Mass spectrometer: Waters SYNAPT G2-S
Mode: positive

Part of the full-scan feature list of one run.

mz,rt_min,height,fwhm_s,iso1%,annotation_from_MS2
165.0546,8.10,6.0e3,17,-,
160.0969,8.10,3.9e3,20,11,
182.0813,8.10,2.9e3,20,-,
281.0495,8.10,2.7e3,36,13,
310.9686,8.10,2.1e3,33,-,
398.0194,8.10,2.1e3,20,-,
273.0193,8.10,1.7e3,28,-,
141.0660,8.10,1.6e3,32,-,
451.9540,8.10,1.6e3,25,-,
126.0221,8.18,6.3e4,25,3,
108.0115,8.18,1.1e4,28,-,
413.9996,8.18,9.9e3,25,14,
773.0726,8.18,7.8e3,15,18,
288.9838,8.18,7.4e3,20,-,
163.9690,8.18,6.5e3,33,-,
398.0286,8.18,5.2e3,15,-,
251.0361,8.18,4.3e3,15,-,
501.0638,8.18,4.0e3,15,-,
539.0180,8.18,3.9e3,23,-,
163.9781,8.18,3.5e3,25,-,
376.0498,8.18,3.4e3,15,-,
811.0277,8.18,3.4e3,25,20,
789.0427,8.18,3.1e3,20,23,
188.1279,8.18,3.0e3,20,-,
401.2491,8.18,2.6e3,17,-,
273.0053,8.18,2.5e3,20,-,
148.0038,8.18,2.4e3,28,-,
124.0246,8.18,2.3e3,93,-,
523.0440,8.18,2.2e3,25,-,
273.0180,8.18,2.0e3,25,-,
626.0774,8.18,1.8e3,15,-,
326.9422,8.18,1.5e3,33,-,
189.0176,8.18,1.4e3,33,-,
188.1752,8.18,1.4e3,45,-,
836.2345,8.24,1.9e3,45,-,
240.2316,8.24,1.6e3,52,20,
200.1282,8.24,1.5e3,15,-,
758.2184,8.29,1.3e4,76,69,
832.2375,8.29,1.1e4,63,77,
311.1594,8.29,1.1e4,15,-,
168.0441,8.29,3.1e3,12,-,
148.0971,8.29,3.0e3,15,-,
205.0684,8.29,2.9e3,20,-,
469.0463,8.29,1.7e3,15,-,
194.1540,8.29,1.5e3,52,-,
224.1277,8.29,1.4e3,28,-,
344.0313,8.37,3.4e3,16,-,
123.0556,8.37,2.5e3,16,-,
202.0691,8.37,2.0e3,20,-,
687.1989,8.37,1.9e3,80,26,
226.1796,8.37,1.8e3,56,22,
209.1537,8.37,1.5e3,23,-,
248.1494,8.43,4.3e5,21,10,
203.0526,8.43,1.9e4,21,8,
189.0759,8.43,1.6e4,21,9,
157.0608,8.43,3.8e3,16,-,
130.0503,8.43,2.7e3,16,-,
103.0389,8.43,2.6e3,21,-,
111.0552,8.43,2.5e3,16,-,
110.0715,8.51,6.2e3,12,-,
156.0770,8.51,3.0e3,12,-,
212.1048,8.51,2.0e3,20,-,
180.0769,8.51,1.8e3,12,-,
685.2006,8.57,6.5e3,84,-,
116.0707,8.57,6.4e3,20,-,
162.1127,8.57,4.7e3,16,-,
219.0261,8.57,4.2e3,25,-,
355.0691,8.57,1.9e3,84,-,
134.0818,8.57,1.6e3,20,-,
399.0890,8.57,1.6e3,21,-,
220.1176,8.57,1.5e3,16,-,
204.1343,8.65,6.1e4,20,10,
158.1289,8.65,4.4e3,25,-,
835.2366,8.65,3.4e3,48,-,
176.1283,8.76,2.1e4,20,9,
186.1061,8.84,1.2e5,17,9,
268.0515,8.84,1.1e5,17,10,
230.0957,8.84,7.3e4,17,10,C9H16N3O2S+
127.0326,8.84,2.0e4,17,-,
164.9883,8.84,1.9e4,17,-,
184.0902,8.84,1.6e4,20,14,
306.0073,8.84,1.3e4,17,-,
457.1671,8.84,1.2e4,17,25,
180.9833,8.84,8.6e3,17,-,
495.1227,8.84,6.3e3,17,23,
224.0618,8.84,6.1e3,17,17,
240.8998,8.84,4.5e3,17,-,
246.9336,8.84,4.4e3,13,-,
284.8895,8.84,4.1e3,13,-,
508.6641,8.84,3.9e3,25,-,
283.0619,8.84,3.7e3,17,-,
245.1068,8.84,3.5e3,20,-,
208.9779,8.84,3.1e3,17,-,
209.0385,8.84,2.9e3,17,-,
316.7855,8.84,2.9e3,28,-,
180.8717,8.84,2.8e3,25,-,
510.6620,8.84,2.4e3,28,-,
228.0796,8.84,2.3e3,20,18,
256.8942,8.84,1.8e3,13,-,
554.6513,8.84,1.4e3,25,-,
176.8754,8.90,1.7e5,25,1,
245.1605,8.90,1.2e4,21,-,
452.6982,8.90,9.7e3,25,-,
314.7870,8.90,7.7e3,28,-,
370.7531,8.90,6.5e3,25,-,
779.1486,8.90,6.3e3,35,68,
454.6965,8.90,4.7e3,25,-,
590.6097,8.90,4.1e3,25,36,
297.1443,8.90,3.8e3,12,-,
160.9015,8.90,3.3e3,48,-,
705.1299,8.90,3.0e3,32,-,
372.7511,8.90,2.6e3,28,-,
706.1301,8.90,2.4e3,35,-,
707.1292,8.90,2.4e3,28,41,
412.7633,8.90,2.2e3,25,-,
690.5655,8.90,1.9e3,25,29,
652.6111,8.90,1.5e3,20,33,
550.6747,8.90,1.5e3,20,-,
136.9404,8.90,1.4e3,20,-,
321.1307,8.98,1.5e3,35,-,
160.0970,9.04,2.7e4,28,7,
100.0760,9.04,2.4e3,28,-,
233.0785,9.04,1.8e3,45,-,
194.1177,9.12,1.8e3,37,-,
277.1051,9.12,1.7e3,40,-,
143.0818,9.17,3.3e4,16,7,
275.1603,9.17,1.3e4,15,12,
417.2448,9.17,7.6e3,16,-,
241.1548,9.17,5.7e3,45,18,
192.1233,9.23,4.3e3,23,-,
186.1119,9.31,1.1e4,25,10,
169.1335,9.31,3.1e3,32,12,
261.1442,9.31,2.3e3,13,-,
255.1269,9.31,2.3e3,15,-,
129.0660,9.37,2.1e4,17,-,
190.1188,9.37,8.4e3,17,-,
132.1022,9.37,3.6e3,21,-,
189.1232,9.37,1.7e3,12,-,
126.0914,9.37,1.5e3,17,-,
240.2322,9.45,3.8e3,25,14,
194.1542,9.45,3.3e3,21,-,
124.0874,9.45,2.1e3,13,-,
213.1228,9.45,2.1e3,21,-,
226.1797,9.45,1.9e3,25,-,
469.0952,9.51,3.2e4,13,19,
137.0459,9.51,4.5e3,25,6,
162.2173,9.59,1.6e3,20,-,
162.4713,9.59,1.5e3,28,-,
162.4650,9.59,1.4e3,16,-,
162.1129,9.64,2.8e6,23,6,
103.0393,9.64,1.8e5,23,4,
102.0916,9.64,4.4e4,23,7,
162.4099,9.64,3.2e3,20,-,
170.0330,9.64,2.9e3,15,-,
162.4362,9.64,2.0e3,23,-,
207.9885,9.70,1.6e3,15,-,
203.1393,9.70,1.5e3,15,-,
132.0770,9.78,5.9e4,16,6,
114.0663,9.78,1.6e3,16,-,
190.1438,9.84,8.1e3,21,-,
835.2364,9.84,5.3e3,241,-,
302.1591,9.84,3.5e3,12,-,
144.1019,9.84,3.4e3,16,-,
318.1910,9.84,2.8e3,13,-,
316.1748,9.84,2.2e3,28,23,
688.1951,9.84,1.6e3,88,-,
118.0863,9.92,7.6e3,28,8,
100.0756,9.92,4.0e3,20,-,
190.1187,9.98,3.9e3,16,-,
170.0923,9.98,2.5e3,41,-,
130.0500,10.06,7.3e4,15,7,
146.0924,10.06,1.4e4,20,6,
222.9879,10.06,7.4e3,20,-,
147.0765,10.06,5.4e3,15,-,
185.0322,10.06,5.1e3,15,-,
207.0138,10.06,3.2e3,15,-,
124.0870,10.06,2.7e3,36,-,
191.0408,10.06,1.7e3,17,-,
304.1747,10.11,7.7e4,17,15,
385.1276,10.11,4.1e4,17,18,C14H21N6O5S+
136.0619,10.11,1.3e4,17,-,
745.4167,10.11,1.2e4,17,-,
229.1543,10.11,1.2e4,20,6,
250.0740,10.11,8.9e3,17,-,
134.0272,10.11,5.2e3,17,-,
129.0656,10.11,2.7e3,17,-,
761.4094,10.11,1.9e3,17,-,
110.0713,10.17,3.7e4,24,6,
359.2025,10.17,3.6e4,15,20,
176.1030,10.17,2.8e4,15,-,
156.0767,10.17,2.3e4,24,8,
231.1699,10.17,6.9e3,20,-,
130.0974,10.17,5.5e3,15,-,
216.1226,10.17,5.0e3,20,-,
236.1486,10.17,2.7e3,25,-,
276.1554,10.17,2.2e3,15,-,
422.1039,10.17,1.8e3,15,-,
274.1870,10.17,1.6e3,15,-,
836.2456,10.17,1.6e3,36,-,
334.1852,10.25,4.6e4,13,-,
762.2162,10.25,2.6e3,133,-,
213.1234,10.25,2.4e3,41,21,
123.0553,10.25,1.8e3,40,-,
146.1176,10.31,7.1e4,17,8,
217.1292,10.31,7.0e3,12,-,
288.2280,10.31,3.4e3,21,-,
302.1597,10.31,1.6e3,13,-,
332.1699,10.39,1.1e4,17,15,
206.1519,10.39,1.5e3,133,-,
290.1593,10.45,2.0e5,17,12,
176.1282,10.45,5.5e3,17,-,
288.1438,10.45,2.7e3,21,-,
231.0861,10.45,2.5e3,12,-,
129.0549,10.45,1.9e3,20,-,
160.1333,10.53,2.6e5,15,8,
101.0598,10.53,2.4e4,15,6,
214.0062,10.53,5.6e3,15,-,
144.9273,10.53,4.1e3,37,-,
276.1440,10.59,7.7e4,25,-,
128.9537,10.59,3.0e4,20,-,
274.9099,10.59,6.0e3,20,-,
340.8814,10.59,6.0e3,20,-,
252.1442,10.59,4.9e3,17,15,
380.8737,10.59,4.3e3,20,-,
262.1284,10.59,4.1e3,17,-,
217.1045,10.59,3.8e3,48,13,
446.8451,10.59,3.6e3,17,-,
234.9178,10.59,3.4e3,20,-,
233.1493,10.59,2.8e3,17,-,
316.9201,10.59,2.6e3,20,-,
217.1548,10.59,2.5e3,20,-,
486.8375,10.59,1.8e3,20,-,
261.1306,10.59,1.6e3,32,-,
356.8555,10.59,1.6e3,24,-,
258.1101,10.64,2.3e5,20,8,C8H21NO6P+
104.1072,10.64,1.3e5,20,5,
198.9741,10.64,4.1e3,15,-,
342.1131,10.64,3.4e3,17,-,
203.1394,10.64,1.5e3,28,-,
365.1047,10.72,3.3e5,17,11,
280.0918,10.72,1.6e5,17,8,
221.0186,10.72,5.3e4,17,6,
267.0449,10.72,2.0e4,17,9,
296.0656,10.72,1.1e4,17,-,
145.0498,10.72,1.0e4,20,-,
184.0734,10.72,8.8e3,20,-,
381.0784,10.72,7.4e3,20,-,
325.1123,10.72,7.0e3,20,-,
289.0267,10.72,6.2e3,17,-,
163.0601,10.72,5.0e3,20,-,
147.0026,10.72,3.3e3,17,-,
245.0629,10.72,3.2e3,17,-,
127.0390,10.72,2.9e3,20,-,
207.0245,10.72,2.6e3,17,-,
177.0134,10.72,2.2e3,17,-,
311.0071,10.72,1.6e3,20,-,
104.9925,10.72,1.5e3,20,-,
129.1023,10.78,2.1e3,28,-,
485.1287,10.78,2.1e3,17,-,
273.1666,10.78,1.6e3,53,-,
320.1701,10.78,1.6e3,17,-,
306.1541,10.86,2.6e4,17,15,
369.2124,10.86,1.5e4,20,20,
357.2126,10.86,1.0e4,25,17,
276.1915,10.86,3.8e3,17,15,
189.1233,10.86,3.2e3,25,-,
164.9206,10.92,9.8e3,17,-,
351.1825,10.92,1.9e3,12,-,
304.1612,11.00,4.2e3,20,-,
260.1717,11.00,2.1e3,23,-,
261.1446,11.06,7.8e4,16,-,
310.1756,11.06,3.4e3,37,23,
836.2342,11.06,2.6e3,274,-,
348.0695,11.12,1.7e4,12,15,
136.0620,11.12,5.8e3,15,-,
478.1064,11.25,4.3e3,21,17,
401.2134,11.33,4.3e3,21,-,
308.1853,11.33,1.4e3,209,-,
198.0887,11.39,2.7e3,17,-,
586.1740,11.47,2.4e3,28,29,
688.1980,11.47,1.9e3,113,-,
762.2166,11.67,2.5e3,136,-,
427.0934,11.86,1.4e4,12,19,
298.0519,11.86,1.2e4,12,10,
449.0754,11.86,3.7e3,12,-,
465.0499,11.86,2.6e3,12,-,
664.1689,11.94,1.0e4,15,31,
325.1121,12.41,1.3e4,20,17,
145.0496,12.41,4.6e3,20,-,
543.1297,12.47,1.9e4,17,-,
527.1558,12.47,1.8e4,20,21,
355.0700,12.47,4.9e3,37,-,
240.2320,12.47,3.3e3,302,-,
163.0598,12.47,2.8e3,20,-,
545.1293,12.47,2.0e3,17,-,
166.1074,12.61,1.6e3,294,-,
184.0733,12.88,8.4e4,20,7,
262.0503,12.88,7.5e3,20,-,
124.9999,12.88,4.6e3,12,-,
286.0865,12.88,3.4e3,16,-,
222.0287,12.88,1.5e3,20,-,
149.0236,13.08,1.5e3,202,-,
689.2070,13.68,2.9e3,13,-,
268.2632,13.68,1.5e3,193,-,
705.1843,13.74,2.9e3,13,-,
325.1116,13.74,2.1e3,16,-,
170.9775,13.82,2.5e3,226,-,
177.0034,14.15,2.1e3,222,-,
203.1502,14.29,1.6e4,33,10,
401.0710,14.41,1.9e3,126,-,
162.9877,14.41,1.9e3,189,-,
374.9985,14.41,1.7e3,137,-,
198.9722,14.49,1.6e3,210,-,
246.1810,14.54,3.8e4,32,14,
266.1589,14.62,2.7e3,28,21,
100.0758,14.62,1.9e3,28,-,
140.9670,14.62,1.7e3,217,-,
605.3056,14.76,2.5e3,16,55,
205.0345,14.88,3.6e3,229,23,
417.0445,14.88,2.1e3,116,-,
359.0246,14.88,2.0e3,161,-,
263.0373,14.96,6.6e3,133,19,
156.9619,14.96,5.8e3,234,-,
297.0217,14.96,4.2e3,202,-,
180.9983,14.96,2.2e3,221,-,
138.9513,14.96,2.0e3,233,-,
239.0012,15.09,2.3e3,128,-,
357.2489,15.09,2.2e3,41,29,
150.1125,15.09,1.9e3,319,-,
832.2377,15.29,5.8e4,28,80,
281.0485,15.29,1.4e4,263,21,
417.0375,15.35,2.0e3,37,-,
815.6491,15.70,2.9e3,24,55,
803.6568,15.70,2.1e3,20,26,
780.7056,15.70,1.5e3,25,47,
841.6647,15.76,2.7e3,24,51,
829.6630,15.76,2.7e3,28,43,
794.7199,15.76,2.5e3,28,64,
789.6332,15.76,2.2e3,20,45,
268.9778,15.76,2.2e3,125,28,
835.7469,15.76,2.0e3,32,-,
768.7042,15.76,1.8e3,37,53,
847.7525,15.76,1.6e3,15,-,
356.0697,15.82,3.7e3,219,-,
808.7382,15.82,2.8e3,28,80,
820.7347,15.82,2.7e3,28,63,
416.0359,15.82,2.5e3,174,-,
782.7197,15.82,2.5e3,28,60,
803.6462,15.82,2.3e3,28,50,
846.7524,15.82,1.4e3,28,-,
848.7662,15.90,5.0e3,28,78,TG 50:2; C53H98O6 [M+NH4]+
822.7506,15.90,4.8e3,24,73,TG 48:1; C51H96O6 [M+NH4]+
796.7363,15.90,4.5e3,28,56,
831.6797,15.90,4.5e3,28,45,
843.6791,15.90,4.4e3,24,52,
817.6639,15.90,3.9e3,28,49,
808.7340,15.90,2.8e3,28,78,
834.7495,15.90,1.9e3,33,67,
810.7502,15.96,5.7e3,25,57,
845.6948,15.96,4.8e3,28,46,
836.7631,15.96,3.8e3,35,76,
266.9987,15.96,3.1e3,114,-,
429.0873,15.96,2.3e3,224,-,
551.5006,15.96,2.2e3,35,33,
355.0691,16.04,1.1e4,232,-,
824.7660,16.04,6.4e3,32,52,
415.0353,16.04,5.7e3,232,-,
341.0172,16.04,4.9e3,195,-,
326.9653,16.04,3.8e3,110,-,
838.7797,16.04,3.7e3,28,53,
207.0323,16.04,2.6e3,216,-,
836.7702,16.04,2.6e3,32,-,
342.0171,16.04,2.2e3,171,-,
343.0146,16.04,1.5e3,85,-,
357.0669,16.10,2.4e3,236,32,
221.0843,16.29,1.8e3,137,-,
149.0235,16.37,1.6e3,190,-,
357.0120,16.51,2.1e3,142,-,
343.9917,16.51,2.0e3,98,-,
551.6296,16.57,2.7e3,97,-,
297.0457,16.57,2.0e3,151,32,
760.2177,16.65,3.1e4,280,-,
612.1802,16.65,1.1e4,264,-,
538.1615,16.77,2.4e3,207,34,
761.2175,16.85,1.4e4,280,-,
550.6262,16.85,5.8e3,129,-,
611.1823,16.99,1.4e4,256,-,
503.1053,16.99,2.0e3,191,-,
758.2188,17.04,5.3e4,276,-,
613.1800,17.04,4.3e3,264,48,
209.1709,17.04,3.8e3,70,-,
684.2002,17.18,5.3e4,256,65,
610.1815,17.18,2.6e4,247,-,
537.1638,17.32,3.1e3,231,-,
209.1654,17.32,1.9e3,25,-,
762.2160,17.38,7.4e3,260,39,
759.2195,17.60,3.8e4,284,-,
536.1629,17.60,5.8e3,244,-,
371.0638,17.60,2.1e3,227,-,
334.3367,17.60,1.8e3,130,-,
149.0235,17.60,1.5e3,138,-,
688.1973,17.72,5.5e3,244,-,
133.0860,17.93,1.4e3,223,-,
237.1957,17.99,1.4e3,127,-,
689.1959,18.19,1.9e3,191,-,
308.1852,18.33,2.4e3,247,24,
515.5353,19.96,1.6e3,174,-,
726.2264,20.36,1.9e3,141,-,
727.2250,20.63,1.5e3,126,48,
153.0902,20.77,1.8e3,65,-,
688.1932,24.41,2.1e3,50,-,
